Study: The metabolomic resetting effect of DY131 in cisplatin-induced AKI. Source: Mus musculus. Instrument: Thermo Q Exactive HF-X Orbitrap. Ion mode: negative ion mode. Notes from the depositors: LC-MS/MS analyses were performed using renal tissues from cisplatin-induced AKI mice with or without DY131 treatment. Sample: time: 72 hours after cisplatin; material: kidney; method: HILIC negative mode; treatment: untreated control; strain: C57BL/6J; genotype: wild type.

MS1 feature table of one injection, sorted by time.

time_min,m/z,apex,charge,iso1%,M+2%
9.41,104.034,1.5e4,-,-,-
9.42,232.979,3.3e4,-,-,-
9.42,283.129,1.8e4,-,-,-
9.44,207.011,2.8e4,-,-,-
9.46,250.981,1.3e4,-,-,-
9.47,149.008,1.3e4,-,-,-
9.49,246.950,3.6e4,-,-,-
9.49,76.969,1.3e4,-,-,-
9.50,128.900,2.6e4,-,-,-
9.50,372.857,8.7e3,-,-,-
9.52,163.024,2.3e4,-,-,-
9.54,131.034,1.1e5,-,-,-
9.54,112.039,9.7e4,-,-,-
9.54,312.890,6.4e4,-,-,-
9.54,227.004,4.8e4,-,-,-
9.54,330.901,4.3e4,-,-,-
9.54,294.993,2.9e4,-,-,-
9.54,140.034,2.3e4,-,-,-
9.54,348.912,2.2e4,-,-,-
9.54,294.880,2.0e4,-,-,-
9.55,234.913,1.7e5,-,-,-
9.55,99.007,5.2e4,-,-,-
9.55,154.061,2.2e4,-,-,-
9.57,104.034,1.6e4,-,-,-
9.57,211.108,1.2e4,-,-,-
9.58,310.174,1.3e4,-,-,-
9.58,365.930,1.0e4,-,-,-
9.60,232.924,5.3e4,-,-,-
9.60,225.149,1.8e4,-,-,-
9.60,186.112,1.5e4,-,-,-
9.60,313.004,1.3e4,-,-,-
9.62,309.856,2.4e4,-,-,-
9.62,311.856,1.5e4,-,-,-
9.62,170.081,1.5e4,-,-,-
9.65,202.026,1.8e4,-,-,-
9.65,240.870,1.2e4,-,-,-
9.66,252.924,2.0e5,-,-,-
9.66,236.952,4.6e4,-,-,-
9.66,190.017,3.0e4,-,-,-
9.66,92.024,2.5e4,-,-,-
9.66,171.909,1.3e4,-,-,-
9.68,177.039,3.4e4,-,-,-
9.68,117.927,3.4e4,-,-,-
9.68,305.000,2.3e4,-,-,-
9.70,193.023,1.5e4,-,-,-
9.70,306.171,1.4e4,-,-,-
9.70,265.074,1.1e4,-,-,-
9.71,263.952,1.7e4,-,-,-
9.74,328.185,1.1e4,-,-,-
9.76,172.097,2.1e4,-,-,-
9.76,269.212,1.6e4,-,-,-
9.78,149.008,1.4e4,-,-,-
9.79,82.953,1.3e5,-,-,-
9.79,192.022,7.2e4,-,-,-
9.79,299.006,1.9e4,-,-,-
9.79,225.168,1.7e4,-,-,-
9.79,182.996,1.6e4,-,-,-
9.81,143.070,5.8e4,-,-,-
9.81,247.989,3.0e4,-,-,-
9.81,310.854,2.1e4,-,-,-
9.81,160.039,1.6e4,-,-,-
9.81,236.105,1.3e4,-,-,-
9.84,137.023,3.8e4,-,-,-
9.84,283.130,1.5e4,-,-,-
9.84,186.113,1.5e4,-,-,-
9.86,195.905,1.1e5,-,-,-
9.86,192.910,3.8e4,-,-,-
9.86,239.077,2.0e4,-,-,-
9.86,134.893,2.0e4,-,-,-
9.86,76.969,1.5e4,-,-,-
9.87,124.039,1.2e5,-,-,-
9.87,100.003,3.5e4,-,-,-
9.89,218.006,1.9e4,-,-,-
9.90,262.953,1.3e5,-,-,-
9.90,116.070,9.4e4,-,-,-
9.90,84.950,5.3e4,-,-,-
9.90,340.930,4.8e4,-,-,-
9.90,102.018,3.5e4,-,-,-
9.90,140.034,2.1e4,-,-,-
9.90,225.149,1.6e4,-,-,-
9.92,116.927,2.4e5,-,-,-
9.92,348.912,1.6e4,-,-,-
9.92,249.153,1.6e4,-,-,-
9.94,80.916,3.6e4,-,-,-
9.94,209.045,2.3e4,-,-,-
9.94,167.982,2.0e4,-,-,-
9.94,211.108,1.8e4,-,-,-
9.95,272.883,7.4e4,-,-,-
9.95,244.960,1.9e4,-,-,-
9.95,170.081,1.8e4,-,-,-
9.95,294.880,1.7e4,-,-,-
9.95,264.950,1.2e4,-,-,-
9.97,132.029,3.4e4,-,-,-
9.97,176.034,2.8e4,-,-,-
9.97,273.882,2.0e4,-,-,-
9.97,153.029,1.6e4,-,-,-
9.99,166.983,1.7e5,-,-,-
9.99,237.091,4.0e4,-,-,-
9.99,138.979,1.9e4,-,-,-
9.99,485.134,1.5e4,-,-,-
9.99,308.187,1.5e4,-,-,-
10.00,198.982,5.0e4,-,-,-
10.00,328.184,1.8e4,-,-,-
10.00,283.130,1.4e4,-,-,-
10.02,114.935,1.6e5,-,-,-
10.02,137.939,1.3e5,-,-,-
10.02,312.171,4.4e4,-,-,-
10.02,154.061,2.5e4,-,-,-
10.02,298.156,2.4e4,-,-,-
10.02,233.924,1.9e4,-,-,-
10.02,347.039,1.2e4,-,-,-
10.02,370.868,9.9e3,-,-,-
10.03,232.924,1.1e5,-,-,-
10.03,336.898,7.5e4,-,-,-
10.03,173.956,6.5e4,-,-,-
10.03,292.891,3.2e4,-,-,-
10.03,304.927,2.0e4,-,-,-
10.03,348.935,1.9e4,-,-,-
10.03,106.040,1.2e4,-,-,-
10.05,146.045,5.0e4,-,-,-
10.05,310.902,3.2e4,-,-,-
10.07,256.960,5.3e4,-,-,-
10.07,250.981,3.7e4,-,-,-
10.07,197.993,2.1e4,-,-,-
10.07,276.931,1.7e4,-,-,-
10.07,334.938,1.5e4,-,-,-
10.07,306.171,1.5e4,-,-,-
10.07,211.930,1.2e4,-,-,-
10.08,196.994,1.6e5,-,-,-
10.08,300.967,4.1e4,-,-,-
10.08,286.911,3.7e4,-,-,-
10.08,225.168,1.9e4,-,-,-
10.08,360.935,1.8e4,-,-,-
10.10,221.030,3.9e4,-,-,-
10.10,335.902,2.0e4,-,-,-
10.10,338.896,1.2e4,-,-,-
10.12,210.931,1.2e5,-,-,-
10.12,212.092,1.8e4,-,-,-
10.12,337.898,1.5e4,-,-,-
10.12,358.909,9.6e3,-,-,-
10.13,200.022,1.5e4,-,-,-
10.13,200.911,1.4e4,-,-,-
10.20,209.934,3.6e4,-,-,-
10.21,235.953,9.8e4,-,-,-
10.26,95.951,6.7e4,-,-,-
10.26,163.024,1.4e4,-,-,-
10.28,112.954,6.0e4,-,-,-
10.28,242.103,9.2e3,-,-,-
10.30,252.978,1.3e4,-,-,-
10.30,268.130,1.1e4,-,-,-
10.31,313.931,1.6e4,-,-,-
10.33,186.076,1.4e4,-,-,-
10.33,149.059,1.1e4,-,-,-
10.33,167.982,9.6e3,-,-,-
10.36,278.000,1.9e4,-,-,-
10.36,418.901,1.3e4,-,-,-
10.40,118.040,2.9e4,-,-,-
10.40,163.017,1.6e4,-,-,-
10.41,389.290,1.1e4,-,-,-
10.41,237.950,7.6e3,-,-,-
10.45,181.008,1.3e4,-,-,-
10.46,93.008,1.4e4,-,-,-
10.46,303.232,7.8e3,-,-,-
10.48,85.028,5.8e4,-,-,-
10.48,280.236,1.2e4,-,-,-
10.51,112.998,5.1e4,-,-,-
10.51,246.981,8.9e3,-,-,-
10.53,137.034,2.5e4,-,-,-
10.56,139.050,1.5e4,-,-,-
10.56,160.060,1.0e4,-,-,-
10.60,276.931,1.2e4,-,-,-
10.61,203.988,1.1e4,-,-,-
10.61,269.212,1.1e4,-,-,-
10.61,308.186,1.0e4,-,-,-
10.68,183.004,1.6e4,-,-,-
10.68,134.893,1.2e4,-,-,-
10.68,208.013,1.0e4,-,-,-
10.68,253.092,9.4e3,-,-,-
10.68,268.130,6.0e3,-,-,-
10.69,241.217,1.6e4,-,-,-
10.69,153.029,1.5e4,-,-,-
10.69,343.898,9.4e3,-,-,-
10.69,278.000,8.8e3,-,-,-
10.71,96.008,4.9e4,-,-,-
10.71,398.124,1.0e4,-,-,-
10.71,133.049,9.3e3,-,-,-
10.73,201.112,9.7e3,-,-,-
10.78,104.034,1.1e4,-,-,-
10.79,184.060,7.1e3,-,-,-
10.81,119.975,6.5e4,-,-,-
10.83,221.066,3.2e4,-,-,-
10.83,180.066,1.7e4,-,-,-
10.83,253.092,1.1e4,-,-,-
10.86,138.018,1.8e5,-,-,-
10.86,282.251,1.3e4,-,-,-
10.88,213.185,9.7e3,-,-,-
10.88,107.049,9.1e3,-,-,-
10.89,158.910,2.5e4,-,-,-
10.89,160.039,1.6e4,-,-,-
10.96,239.999,2.0e4,-,-,-
10.97,101.980,4.2e4,-,-,-
11.01,208.984,3.5e4,-,-,-
11.01,339.927,1.9e4,-,-,-
11.01,204.970,1.5e4,-,-,-
11.02,108.044,2.5e4,-,-,-
11.02,182.988,2.2e4,-,-,-
11.04,248.973,6.0e4,-,-,-
11.04,258.920,2.5e4,-,-,-
11.04,181.009,2.2e4,-,-,-
11.04,186.932,1.8e4,-,-,-
11.05,159.065,4.2e4,-,-,-
11.05,168.102,3.4e4,-,-,-
11.05,194.081,2.2e4,-,-,-
11.07,119.946,8.2e4,-,-,-
11.07,184.937,3.4e4,-,-,-
11.07,160.039,1.9e4,-,-,-
11.10,176.034,2.5e4,-,-,-
11.12,234.921,2.7e4,-,-,-
11.15,124.006,2.2e5,-,-,-
11.15,99.005,9.5e4,-,-,-
11.15,183.004,2.1e4,-,-,-
11.16,267.073,5.5e4,-,-,-
11.16,328.184,3.0e4,-,-,-
11.18,162.939,4.6e4,-,-,-
11.18,185.081,3.2e4,-,-,-
11.21,192.066,1.9e4,-,-,-
11.23,166.983,1.4e5,-,-,-
11.23,138.940,3.8e4,-,-,-
11.23,86.024,3.3e4,-,-,-
11.23,180.041,3.1e4,-,-,-
11.24,310.174,3.7e4,-,-,-
11.24,162.055,2.8e4,-,-,-
11.26,212.092,2.3e4,-,-,-
11.27,116.034,7.2e4,-,-,-
11.29,204.970,3.2e4,-,-,-
11.31,201.019,3.2e4,-,-,-
11.32,201.024,2.6e4,-,-,-
11.35,134.972,7.0e4,-,-,-
11.35,142.050,5.9e4,-,-,-
11.39,133.049,3.0e4,-,-,-
11.39,210.913,1.7e4,-,-,-
11.40,328.185,3.8e4,-,-,-
11.40,160.039,2.3e4,-,-,-
11.42,159.008,4.3e4,-,-,-
11.42,227.004,3.6e4,-,-,-
11.42,295.085,2.9e4,-,-,-
11.42,235.181,2.8e4,-,-,-
11.42,211.108,2.6e4,-,-,-
11.42,182.081,2.3e4,-,-,-
11.43,156.997,1.4e5,-,-,-
11.43,159.065,4.1e4,-,-,-
11.43,227.201,3.3e4,-,-,-
11.43,180.041,3.2e4,-,-,-
11.45,129.055,9.7e4,-,-,-
11.45,169.061,3.1e4,-,-,-
11.45,253.217,2.4e4,-,-,-
11.46,138.939,4.6e4,-,-,-
11.46,93.008,3.7e4,-,-,-
11.48,116.034,7.2e4,-,-,-
11.50,182.988,2.7e4,-,-,-
11.50,237.091,2.5e4,-,-,-
11.51,170.081,2.2e4,-,-,-
11.54,185.081,3.2e4,-,-,-
11.54,219.175,3.1e4,-,-,-
11.56,310.174,3.9e4,-,-,-
11.56,201.025,3.0e4,-,-,-
11.58,156.990,1.4e5,-,-,-
11.61,192.065,1.8e4,-,-,-
11.62,328.184,3.3e4,-,-,-
11.62,182.081,1.8e4,-,-,-
11.64,150.022,2.4e4,-,-,-
11.64,181.034,2.1e4,-,-,-
11.69,169.061,2.5e4,-,-,-
11.69,212.092,1.6e4,-,-,-
11.72,233.154,3.2e4,-,-,-
11.73,237.091,2.1e4,-,-,-
11.78,142.019,5.2e4,-,-,-
11.78,211.108,1.9e4,-,-,-
11.81,181.034,2.5e4,-,-,-
11.81,170.081,1.7e4,-,-,-
11.83,235.181,2.5e4,-,-,-
11.84,185.081,3.4e4,-,-,-
11.84,182.987,2.9e4,-,-,-
11.84,313.164,2.4e4,-,-,-
11.84,192.065,2.1e4,-,-,-
11.91,158.081,5.0e4,-,-,-
